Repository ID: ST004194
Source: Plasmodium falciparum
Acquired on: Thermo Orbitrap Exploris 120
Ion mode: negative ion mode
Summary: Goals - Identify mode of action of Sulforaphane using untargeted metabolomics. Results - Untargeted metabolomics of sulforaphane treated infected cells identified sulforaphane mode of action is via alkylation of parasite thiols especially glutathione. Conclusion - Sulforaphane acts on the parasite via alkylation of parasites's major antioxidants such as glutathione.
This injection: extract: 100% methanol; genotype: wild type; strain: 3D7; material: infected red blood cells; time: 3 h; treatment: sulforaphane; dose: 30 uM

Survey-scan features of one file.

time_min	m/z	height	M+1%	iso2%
18.19	353.200	6.9e5	-	-
18.19	250.145	6.8e5	-	-
18.19	279.191	6.4e5	-	-
18.19	257.240	4.9e5	-	-
18.19	844.559	3.2e5	-	-
18.19	115.940	3.1e5	-	-
18.19	532.387	3.1e5	36	-
18.19	266.151	2.9e5	-	-
18.19	297.153	2.8e5	-	-
18.19	692.461	2.5e5	-	-
18.19	325.184	2.2e5	-	-
18.19	277.171	2.2e5	-	-
18.19	137.940	2.0e5	-	-
18.19	545.400	1.6e5	-	-
18.19	321.227	1.5e5	-	-
18.19	778.576	1.3e5	-	-
18.19	268.167	9.7e4	-	-
18.21	75.390	6.6e5	-	-
18.21	381.203	5.6e5	27	-
18.21	965.666	5.3e5	50	-
18.21	82.279	4.9e5	-	-
18.21	135.945	4.6e5	-	-
18.21	496.307	3.9e5	-	-
18.21	299.259	3.1e5	-	-
18.21	451.831	2.8e5	-	-
18.21	293.207	2.8e5	-	-
18.21	255.242	2.6e5	-	-
18.21	705.473	2.5e5	-	-
18.21	286.177	2.5e5	-	-
18.21	904.669	2.2e5	-	-
18.21	729.555	1.8e5	-	-
18.21	985.726	1.8e5	-	-
18.21	439.329	1.2e5	-	-
18.21	207.150	1.0e5	-	-
18.21	687.419	9.0e4	-	-
18.22	743.580	2.4e5	-	-
18.22	227.208	2.4e5	-	-
18.22	482.329	2.2e5	-	-
18.22	714.508	2.1e5	-	-
18.22	481.332	1.9e5	-	-
18.22	280.236	1.5e5	-	-
18.22	185.106	1.3e5	-	-
18.24	84.173	5.6e5	-	-
18.24	742.540	3.4e5	-	-
18.24	84.285	2.1e5	-	-
18.24	206.870	1.9e5	-	-
18.24	818.556	1.1e5	-	-
18.25	329.288	2.9e5	-	-
18.25	845.562	1.4e5	-	-
18.25	81.282	9.8e4	-	-
18.29	125.900	5.8e5	-	-
18.29	127.897	2.4e5	-	-
18.29	750.544	2.0e5	-	-
18.29	889.588	1.7e5	-	-
18.29	218.828	1.6e5	-	-
18.29	102.056	1.4e5	-	-
18.29	238.128	1.3e5	-	-
18.29	316.726	1.2e5	-	-
18.29	295.803	1.1e5	-	-
18.29	307.143	7.9e4	-	-
18.30	223.798	6.0e5	-	-
18.30	221.800	4.9e5	-	-
18.30	385.731	3.8e5	-	-
18.30	219.864	2.7e5	-	-
18.30	387.729	1.3e5	-	-
18.30	289.796	1.1e5	-	-
18.32	225.796	3.3e5	-	-
18.32	472.665	1.5e5	-	-
18.32	763.561	8.6e4	-	-
18.33	312.731	2.7e5	-	-
18.33	227.794	1.4e5	-	-
18.33	307.223	1.0e5	-	-
18.33	206.864	9.0e4	-	-
18.35	662.417	1.0e5	-	-
18.35	499.204	9.7e4	-	-
18.35	276.197	9.7e4	-	-
18.35	777.521	8.8e4	-	-
18.35	100.040	6.9e4	-	-
18.36	383.732	5.4e5	-	-
18.36	374.732	5.1e5	-	-
18.36	376.730	3.1e5	-	-
18.36	372.734	2.7e5	-	-
18.36	381.734	2.6e5	-	-
18.36	483.629	1.3e5	-	-
18.36	403.662	1.3e5	-	-
18.36	225.154	1.2e5	-	-
18.36	276.799	1.2e5	-	-
18.36	535.290	1.2e5	-	-
18.36	378.728	9.1e4	-	-
18.36	550.309	8.7e4	-	-
18.36	726.581	8.0e4	-	-
18.36	496.326	7.2e4	-	-
18.38	301.767	5.6e5	-	-
18.38	305.763	5.3e5	-	-
18.38	846.587	2.4e5	-	-
18.38	310.733	1.7e5	-	-
18.38	390.700	1.7e5	-	-
18.38	463.665	1.5e5	-	-
18.38	474.663	1.4e5	-	-
18.38	401.664	1.2e5	-	-
18.38	592.347	1.0e5	-	-
18.38	288.157	9.3e4	-	-
18.38	461.667	7.8e4	-	-
18.38	197.870	6.4e4	-	-
18.39	713.474	3.9e5	-	-
18.39	569.265	2.9e5	-	-
18.39	221.862	2.7e5	-	-
18.39	314.729	2.5e5	-	-
18.39	715.471	1.4e5	44	-
18.39	585.204	1.3e5	30	80
18.39	481.631	1.1e5	-	-
18.39	589.328	1.0e5	-	-
18.39	268.167	7.6e4	-	-
18.39	485.627	6.9e4	-	-
18.39	616.371	6.9e4	-	-
18.39	563.596	6.8e4	-	-
18.41	394.696	2.2e5	-	-
18.41	115.933	7.4e4	-	-
18.41	113.024	7.2e4	-	-
18.41	623.333	6.5e4	-	-
18.42	298.761	1.7e5	-	-
18.42	307.761	1.7e5	-	-
18.42	476.627	1.0e5	-	-
18.42	470.632	1.0e5	-	-
18.44	744.556	6.7e5	66	18
18.44	132.868	2.3e5	-	-
18.44	381.700	2.3e5	-	-
18.44	474.628	1.8e5	-	-
18.44	387.694	1.7e5	-	-
18.44	465.663	1.2e5	-	-
18.44	278.797	6.4e4	-	-
18.45	287.798	6.0e5	-	-
18.45	383.698	4.8e5	-	-
18.45	198.865	4.5e5	-	-
18.45	385.696	3.7e5	-	-
18.45	207.830	3.0e5	-	-
18.45	392.698	2.7e5	-	-
18.45	472.630	1.6e5	-	-
18.45	134.865	1.3e5	-	-
18.45	728.561	1.1e5	71	-
18.45	134.866	7.8e4	-	-
18.45	563.562	7.2e4	-	-
18.45	114.939	6.3e4	-	-
18.47	821.575	4.7e5	48	-
18.47	794.555	2.4e5	-	-
18.47	274.801	9.5e4	-	-
18.47	123.045	8.2e4	-	-
18.47	185.868	7.6e4	-	-
18.47	209.828	7.2e4	-	-
18.48	871.655	7.2e4	-	-
18.50	105.936	6.8e5	-	-
18.50	107.934	3.1e5	-	-
18.50	163.051	7.6e4	-	-
18.53	823.591	1.2e5	-	-
18.56	136.863	6.4e4	-	-
18.59	93.034	1.9e5	-	-
18.62	724.486	6.7e4	-	-
18.64	850.611	1.5e5	-	-
18.68	985.749	6.7e4	-	-
18.74	847.655	3.0e5	-	-
18.74	725.996	7.4e4	-	-
18.74	93.020	6.5e4	-	-
18.76	849.606	3.7e5	-	-
18.84	1011.763	8.4e4	-	-
18.85	848.658	1.6e5	-	-
18.90	93.020	7.6e4	-	-
18.91	1013.779	1.4e5	-	-
18.93	728.597	7.7e4	-	-
18.96	1014.782	8.2e4	-	-
19.03	116.934	6.6e5	-	-
19.05	100.946	4.9e5	-	-
19.05	123.902	4.6e5	-	-
19.05	777.454	2.1e5	39	34
19.10	738.502	1.1e5	-	-
19.10	737.494	8.8e4	-	-
19.16	726.500	6.9e4	65	-
19.16	737.996	6.3e4	-	-
19.23	724.989	6.5e4	-	-
19.31	253.086	1.3e5	-	-
19.43	93.020	6.3e4	-	-
19.48	739.004	8.9e4	-	-
19.55	93.020	6.6e4	-	-
19.63	114.936	7.0e5	-	-
19.77	93.020	6.6e4	-	-
19.81	114.936	6.5e5	-	-
19.90	93.020	6.6e4	-	-
20.04	93.020	6.3e4	-	-
20.18	114.936	5.6e5	-	-
20.30	451.349	6.9e4	-	-
20.39	451.348	6.7e4	-	-
20.44	93.020	6.4e4	-	-
20.56	93.020	7.2e4	-	-
20.61	451.314	7.3e4	-	-
20.65	451.349	7.2e4	-	-
20.84	451.307	6.8e4	-	-
